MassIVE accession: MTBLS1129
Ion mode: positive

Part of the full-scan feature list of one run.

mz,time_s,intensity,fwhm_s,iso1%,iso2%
231.907,3,6.2e3,7,-,-
272.933,4,5.4e3,7,-,-
216.086,4,3.2e3,8,-,-
279.092,5,7.6e3,14,-,-
185.559,5,4.3e3,14,-,-
255.006,6,4.4e3,3,-,-
202.011,6,3.7e3,2,-,-
241.979,7,4.2e3,4,-,-
202.015,8,4.0e3,2,-,-
257.975,8,6.5e3,3,-,-
202.010,9,3.7e3,2,-,-
218.974,11,4.5e3,3,-,-
146.973,11,3.6e3,9,-,-
137.969,12,3.4e3,8,-,-
216.083,12,3.1e3,2,-,-
257.975,12,7.3e3,2,-,-
272.936,13,5.4e3,3,-,-
202.015,13,4.1e3,4,-,-
231.907,13,5.9e3,6,-,-
255.010,14,4.1e3,7,-,-
218.974,14,4.2e3,4,-,-
307.907,15,3.5e3,12,-,-
241.979,15,3.6e3,6,-,-
202.012,15,4.1e3,3,-,-
274.965,15,3.8e3,8,-,-
232.927,16,6.5e3,7,-,-
220.023,16,6.6e3,8,-,-
273.955,16,1.5e4,14,-,-
255.006,16,3.6e3,2,-,-
273.951,16,1.4e4,3,-,-
236.995,16,4.1e3,2,-,-
271.916,17,3.3e3,3,-,-
146.165,17,1.5e4,1,-,-
129.137,18,1.2e4,2,9,-
112.111,18,1.2e4,2,-,-
169.045,18,2.1e4,1,-,-
257.975,18,1.9e4,2,-,-
224.989,18,1.9e4,2,-,-
146.028,18,1.8e4,2,-,-
239.966,18,1.6e4,2,-,-
198.938,18,1.5e4,2,20,-
262.007,18,1.2e4,2,-,-
323.090,18,9.1e3,1,-,-
168.025,18,9.0e3,2,-,-
168.566,18,8.2e3,2,-,-
300.075,18,7.5e3,1,-,-
73.530,18,6.4e3,1,-,-
199.610,18,5.8e3,2,51,-
186.034,18,5.7e3,2,-,-
159.561,18,5.5e3,2,-,-
177.569,18,3.9e3,2,-,-
202.628,18,3.5e3,2,-,-
125.036,18,9.3e3,2,-,-
182.961,18,8.5e3,1,-,-
341.101,18,7.1e3,2,-,-
239.032,18,5.6e3,2,-,-
171.100,18,5.3e3,1,-,-
195.993,18,4.5e3,1,-,-
299.042,19,2.1e4,1,-,-
234.144,19,8.1e3,1,-,-
218.148,19,7.2e3,2,-,-
198.060,19,1.9e4,1,-,-
231.064,19,1.8e4,1,-,-
606.204,19,2.4e4,1,-,-
346.133,19,2.3e4,1,-,-
590.227,19,2.0e4,1,-,-
347.136,19,1.4e4,1,-,-
339.169,19,1.0e4,1,-,-
503.319,19,3.4e3,3,-,-
306.985,20,1.6e4,1,-,-
584.138,20,1.6e4,1,-,-
179.090,20,2.4e4,2,-,-
180.072,20,8.1e3,1,-,-
188.174,20,5.6e3,3,-,-
300.969,20,4.8e3,1,-,-
180.902,21,1.9e4,1,-,-
291.975,21,1.1e4,1,-,-
203.051,21,2.3e4,2,-,-
201.933,21,1.3e4,2,-,-
276.001,21,7.9e3,2,-,-
263.012,21,6.1e3,2,-,-
174.895,21,4.7e3,2,-,-
294.855,21,3.4e3,1,-,-
93.043,21,1.0e4,2,-,-
441.853,21,1.0e4,1,-,-
112.085,21,9.9e3,2,-,-
222.028,21,9.9e3,2,-,-
321.893,21,9.4e3,1,-,-
169.984,21,8.5e3,2,-,-
185.959,21,8.0e3,2,-,-
457.830,21,6.6e3,2,-,-
414.815,21,6.0e3,1,-,-
468.891,21,6.0e3,1,-,-
170.091,21,5.4e3,3,-,-
364.909,21,5.3e3,2,-,-
577.786,21,5.2e3,1,-,-
221.017,21,5.0e3,2,-,-
398.843,21,4.9e3,1,-,-
416.027,21,4.4e3,2,-,-
83.059,21,4.0e3,4,-,-
604.824,21,3.9e3,1,-,-
484.863,21,3.8e3,1,-,-
550.751,21,3.8e3,1,-,-
206.053,21,3.7e3,2,-,-
152.031,21,3.4e3,2,-,-
400.048,21,3.2e3,2,-,-
104.344,22,2.3e4,1,-,-
241.032,22,2.2e4,3,-,-
290.145,22,1.1e4,2,-,-
137.068,22,1.1e4,2,-,-
348.930,22,1.1e4,1,-,-
329.088,22,9.0e3,2,-,-
195.002,22,5.7e3,2,-,-
95.059,22,5.2e3,2,-,-
467.975,22,5.1e3,1,-,-
483.949,22,4.9e3,2,-,-
443.066,22,4.8e3,2,-,-
201.086,22,4.2e3,2,-,-
430.018,22,3.7e3,2,-,-
320.976,22,9.1e3,3,-,-
313.113,22,7.1e3,2,-,-
124.998,22,5.8e3,2,-,-
391.190,22,5.0e3,4,-,-
357.249,22,4.9e3,3,-,-
113.069,22,4.6e3,2,-,-
295.101,22,4.3e3,2,-,-
405.201,22,4.2e3,2,-,-
283.020,22,2.3e4,2,-,-
147.111,22,1.8e4,11,-,-
314.110,22,1.6e4,2,-,-
102.054,22,1.6e4,2,-,-
298.994,22,1.4e4,3,-,-
257.151,22,1.4e4,3,-,-
375.222,22,1.1e4,3,-,-
389.069,22,1.0e4,3,-,-
283.985,22,9.4e3,3,-,-
233.062,22,9.4e3,2,-,-
261.143,22,9.4e3,3,-,-
149.026,22,8.2e3,2,-,-
216.086,22,7.2e3,4,-,-
166.051,22,7.1e3,1,-,-
298.138,22,6.9e3,2,-,-
219.047,22,6.0e3,2,-,-
282.037,22,5.4e3,2,-,-
345.107,22,5.0e3,1,-,-
394.035,22,4.4e3,2,-,-
333.177,22,4.3e3,3,-,-
305.002,22,3.8e3,4,-,-
252.107,22,3.7e3,1,-,-
285.013,22,3.5e3,2,-,-
365.981,22,3.2e3,2,-,-
203.407,22,2.4e4,1,-,-
114.064,22,2.2e4,2,-,-
381.961,22,1.4e4,2,-,-
129.064,22,1.1e4,2,-,-
365.106,22,8.3e3,2,-,-
381.080,22,7.2e3,2,-,-
336.949,22,6.2e3,3,-,-
310.112,22,6.0e3,1,-,-
433.206,22,3.2e3,1,-,-
348.070,23,2.3e4,2,-,-
332.095,23,2.2e4,2,-,-
288.246,23,1.7e4,2,-,-
157.060,23,1.4e4,1,-,-
584.162,23,1.1e4,2,23,12
370.058,23,8.3e3,2,-,-
171.147,23,7.2e3,2,-,-
236.111,23,5.3e3,2,-,-
366.142,23,5.1e3,3,-,-
111.053,23,4.6e3,2,-,-
528.757,23,4.5e3,2,-,-
386.027,23,4.3e3,1,-,-
512.783,23,4.2e3,3,-,-
392.824,23,3.9e3,4,-,-
430.783,23,3.8e3,3,-,-
422.107,23,2.1e4,2,17,9
251.993,23,1.8e4,2,-,-
138.053,23,1.2e4,3,-,-
406.133,23,1.2e4,3,-,-
349.972,23,9.2e3,1,-,-
70.063,23,9.1e3,2,-,-
200.023,23,5.8e3,2,-,-
387.926,23,5.5e3,1,-,-
369.250,23,4.8e3,2,-,-
134.116,23,1.6e4,2,-,-
186.075,23,1.0e4,3,-,-
228.978,23,8.2e3,2,-,-
169.095,23,7.8e3,2,-,-
206.151,23,7.4e3,2,-,-
546.305,23,6.4e3,1,-,-
440.164,23,5.0e3,2,-,-
293.116,23,4.2e3,2,-,-
335.196,23,3.5e3,1,-,-
358.022,23,3.4e3,2,-,-
173.091,24,1.9e4,2,-,-
187.106,24,1.9e4,2,-,-
231.098,24,1.9e4,2,-,-
327.067,24,1.7e4,2,11,-
194.047,24,1.5e4,2,-,-
249.107,24,1.4e4,2,-,-
201.031,24,1.4e4,2,-,-
547.290,24,1.4e4,1,21,-
263.088,24,1.4e4,2,-,-
136.060,24,1.3e4,2,-,-
329.047,24,1.2e4,2,-,-
217.119,24,1.2e4,2,-,-
517.266,24,1.1e4,1,-,-
183.111,24,9.8e3,2,-,-
167.117,24,9.4e3,2,-,-
305.145,24,9.2e3,1,-,-
190.106,24,8.2e3,1,-,-
153.101,24,8.1e3,2,-,-
188.125,24,6.6e3,1,-,-
125.069,24,6.4e3,2,-,-
300.191,24,5.7e3,2,-,-
484.281,24,5.4e3,2,-,-
330.059,24,5.4e3,2,-,-
154.084,24,5.4e3,2,-,-
373.071,24,5.0e3,2,-,-
338.181,24,4.7e3,2,-,-
387.193,24,4.6e3,3,-,-
234.905,24,4.5e3,3,-,-
168.064,24,4.4e3,2,-,-
343.062,24,4.1e3,2,-,-
212.102,24,4.0e3,1,-,-
403.239,24,3.8e3,2,-,-
657.243,24,3.3e3,2,-,-
331.205,24,3.3e3,2,-,-
332.197,24,3.1e3,2,-,-
189.122,24,2.4e4,2,-,-
199.108,24,1.3e4,2,-,-
381.008,24,1.0e4,4,-,-
213.086,24,9.3e3,3,-,-
209.056,24,7.1e3,2,-,-
238.036,24,7.1e3,2,-,-
332.885,24,5.9e3,6,-,-
234.908,24,5.4e3,3,-,-
211.105,24,4.5e3,2,-,-
129.100,24,4.3e3,4,-,-
100.020,24,3.6e3,2,-,-
315.057,24,3.3e3,2,-,-
267.059,24,1.6e4,3,-,-
199.105,24,1.2e4,2,-,-
313.052,25,1.4e4,5,-,-
351.986,25,8.9e3,3,-,-
175.357,25,5.8e3,3,-,-
401.068,25,3.7e3,3,-,-
419.912,25,3.5e3,5,-,-
355.114,25,3.3e3,4,-,-
232.116,25,7.2e3,3,-,-
157.106,25,4.5e3,3,-,-
390.193,25,4.1e3,2,-,-
290.055,25,4.0e3,6,-,-
283.981,26,8.5e3,4,-,-
287.242,27,9.1e3,6,-,-
161.978,27,7.7e3,10,-,-
84.079,27,6.9e3,6,-,-
154.940,27,3.1e3,5,-,-
136.929,27,2.4e4,9,-,-
275.936,27,6.7e3,5,-,-
234.908,27,5.3e3,3,-,-
316.996,27,5.2e3,8,-,-
275.933,27,6.1e3,7,-,-
263.008,27,4.2e3,2,-,-
241.973,27,3.8e3,7,-,-
368.929,28,4.5e3,6,-,-
181.008,28,4.1e3,5,-,-
199.030,28,3.4e3,3,-,-
270.952,28,1.7e4,5,-,-
306.996,28,5.0e3,3,-,-
172.973,28,4.9e3,5,11,-
406.878,28,4.3e3,5,-,-
195.968,29,1.6e4,9,-,-
215.093,29,4.5e3,8,-,-
218.983,29,9.8e3,8,-,-
193.929,29,6.5e3,9,-,-
223.965,29,4.5e3,2,-,-
236.073,29,6.5e3,5,-,-
265.023,29,5.1e3,7,-,-
179.988,29,3.6e3,9,-,-
236.070,30,6.1e3,6,-,-
157.024,30,1.4e4,2,-,-
113.962,30,1.2e4,7,-,-
128.949,30,1.0e4,7,-,-
219.135,30,1.0e4,4,-,-
223.962,30,3.9e3,4,-,-
249.104,30,3.5e3,4,-,-
141.958,30,1.1e4,7,-,-
245.112,31,5.6e3,2,-,-
172.096,31,8.1e3,4,-,-
136.062,31,6.1e3,3,-,-
160.133,31,5.3e3,3,-,-
143.996,31,2.4e4,4,-,-
141.000,31,1.8e4,1,-,-
194.154,31,1.4e4,1,-,-
197.173,31,1.1e4,68,-,-
199.186,31,3.5e3,6,-,-
273.112,32,2.2e4,2,-,-
390.191,32,1.9e4,2,21,-
254.007,32,1.7e4,4,-,-
319.119,32,1.2e4,2,-,-
303.086,32,6.9e3,3,-,-
272.017,32,4.1e3,2,-,-
277.100,32,1.6e4,2,-,-
385.140,32,1.5e4,2,-,-
355.108,32,4.2e3,2,-,-
209.055,32,2.4e4,2,-,-
283.034,32,2.0e4,2,-,-
329.029,32,1.6e4,2,-,-
211.104,32,1.5e4,2,-,-
222.040,32,9.4e3,2,-,-
398.930,32,8.6e3,1,-,-
126.092,32,6.7e3,2,-,-
300.194,32,5.4e3,2,-,-
280.095,32,5.2e3,2,-,-
296.064,32,3.8e3,4,-,-
478.975,32,3.3e3,3,-,-
210.019,33,2.3e4,2,-,-
247.032,33,2.3e4,1,-,-
380.999,33,2.2e4,2,-,-
198.030,33,1.6e4,1,-,-
150.982,33,1.5e4,2,-,-
431.041,33,1.4e4,2,-,-
96.009,33,1.4e4,2,-,-
390.987,33,1.3e4,1,-,-
155.045,33,1.1e4,1,-,-
181.009,33,1.0e4,2,-,-
395.048,33,9.6e3,1,-,-
141.013,33,7.9e3,1,-,-
121.039,33,7.3e3,2,-,-
365.019,33,6.7e3,2,-,-
207.984,33,6.4e3,8,-,-
275.124,33,6.2e3,2,-,-
305.144,33,5.8e3,2,-,-
213.087,33,5.7e3,2,-,-
191.045,33,5.2e3,2,-,-
115.050,33,4.8e3,1,-,-
212.958,33,4.2e3,3,-,-
382.955,33,4.2e3,2,-,-
84.081,33,4.0e3,3,-,-
392.129,33,4.0e3,2,-,-
346.018,33,3.6e3,2,-,-
345.000,33,3.5e3,2,-,-
265.026,33,1.8e4,2,-,-
327.067,33,1.6e4,2,-,-
331.044,33,1.1e4,2,-,-
186.112,33,8.4e3,3,-,-
319.008,33,7.7e3,1,-,-
112.050,33,4.8e3,2,-,-
105.515,33,3.7e3,2,-,-
368.992,33,6.7e3,2,-,-
173.012,33,5.8e3,2,-,-
237.027,34,2.0e4,2,-,-
201.007,34,1.9e4,2,-,-
276.106,34,1.7e4,2,-,-
170.012,34,1.7e4,2,-,-
110.976,34,1.5e4,2,-,-
136.025,34,1.2e4,2,-,-
188.022,34,1.2e4,2,-,-
309.051,34,1.0e4,2,-,-
289.139,34,5.7e3,2,28,-
154.035,34,4.1e3,2,-,-
316.989,34,3.3e3,2,-,-
252.988,34,3.3e3,2,-,-
346.997,34,8.4e3,2,-,-
338.181,34,8.2e3,2,-,-
172.041,34,5.4e3,2,-,-
320.071,34,4.7e3,1,-,-
297.014,34,4.0e3,2,-,-
305.083,34,4.0e3,2,-,-
285.981,34,2.3e4,2,-,-
335.055,34,6.0e3,2,-,-
270.003,34,4.9e3,2,-,-
302.969,34,4.2e3,3,-,-
234.012,34,2.2e4,2,-,-
87.027,34,2.1e4,2,-,-
435.028,34,1.4e4,2,-,-
321.078,34,1.1e4,2,-,-
102.055,34,8.1e3,3,-,-
359.039,34,7.3e3,2,-,-
353.026,34,6.0e3,2,-,-
524.054,34,5.4e3,2,-,-
249.046,34,3.8e3,3,-,-
192.031,34,3.5e3,3,-,-
419.052,34,3.4e3,1,-,-
106.049,34,3.2e3,2,-,-
265.023,35,2.0e4,3,-,-
422.016,35,1.3e4,3,-,-
123.055,35,5.4e3,2,-,-
473.096,35,4.2e3,2,-,-
330.549,35,3.8e3,2,-,-
609.015,35,3.3e3,2,-,-
308.066,35,1.2e4,2,-,-
322.044,35,8.3e3,4,-,-
288.204,35,6.6e3,3,-,-
199.108,35,2.1e4,3,10,-
460.082,35,1.5e4,2,23,9
340.017,35,9.7e3,3,-,-
316.055,35,5.0e3,3,-,-
444.102,35,4.9e3,2,-,-
